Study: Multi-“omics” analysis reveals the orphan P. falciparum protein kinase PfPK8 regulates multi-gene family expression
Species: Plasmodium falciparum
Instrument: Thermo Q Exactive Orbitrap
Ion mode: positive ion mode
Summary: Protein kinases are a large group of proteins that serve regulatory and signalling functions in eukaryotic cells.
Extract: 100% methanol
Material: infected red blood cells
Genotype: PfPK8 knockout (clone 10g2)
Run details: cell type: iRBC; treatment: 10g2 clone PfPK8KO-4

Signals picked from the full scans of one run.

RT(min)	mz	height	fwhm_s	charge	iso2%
28.34	340.317	1.4e6	7	2	-
28.36	243.170	6.1e6	43	-	-
28.36	762.600	1.4e6	57	-	-
28.39	334.259	2.1e6	29	2	-
28.39	453.258	1.7e6	5	-	-
28.39	340.327	1.4e6	19	-	-
28.40	340.303	3.2e6	5	-	-
28.40	453.410	2.8e6	5	-	-
28.40	340.204	1.7e6	5	2	-
28.42	228.179	4.5e6	40	-	-
28.42	227.677	1.5e6	5	-	-
28.42	247.165	1.4e6	34	-	-
28.43	453.343	2.7e8	30	1	4
28.43	340.761	1.3e8	37	-	-
28.43	470.370	5.1e7	28	-	-
28.43	696.538	2.4e7	26	1	10
28.43	681.518	1.8e7	26	1	-
28.43	441.343	4.2e6	29	1	-
28.43	469.339	3.7e6	29	-	-
28.43	744.555	1.6e6	33	-	-
28.45	701.494	4.3e6	22	1	-
28.45	348.257	3.9e6	32	-	-
28.45	351.250	2.3e6	36	2	-
28.45	339.251	1.9e6	34	2	-
28.45	679.388	1.8e6	13	-	-
28.46	340.216	3.6e6	5	-	-
28.46	340.315	2.0e6	6	2	-
28.46	453.429	1.7e6	9	-	-
28.49	412.304	2.9e6	20	2	-
28.52	597.434	1.9e6	22	1	-
28.52	231.186	1.5e6	20	-	-
28.54	679.511	1.8e8	27	1	-
28.54	453.845	1.8e7	30	1	-
28.54	144.138	6.4e6	17	1	-
28.54	371.265	6.3e6	33	-	-
28.54	475.325	1.5e6	16	-	-
28.55	340.259	3.2e8	38	1	-
28.55	746.569	5.8e6	51	1	-
28.55	341.764	5.4e6	36	-	-
28.55	299.220	4.4e6	27	2	-
28.55	462.350	2.3e6	21	2	-
28.55	348.759	1.7e6	24	-	-
28.57	331.254	2.8e6	47	-	-
28.60	277.229	2.5e6	45	2	-
28.63	200.201	6.2e6	17	-	-
28.63	172.170	4.3e6	17	1	-
28.65	145.097	3.5e6	53	1	-
28.65	340.225	2.8e6	15	-	-
28.66	276.728	5.6e6	46	-	-
28.66	340.304	4.3e6	12	2	-
28.66	340.203	2.0e6	7	-	-
28.69	331.755	1.6e6	43	-	-
28.77	453.277	1.6e6	11	-	-
28.91	815.700	1.7e6	71	1	16
29.06	231.124	1.4e6	20	1	-
29.20	215.129	1.4e6	23	1	-
30.26	151.032	3.5e6	18	1	5
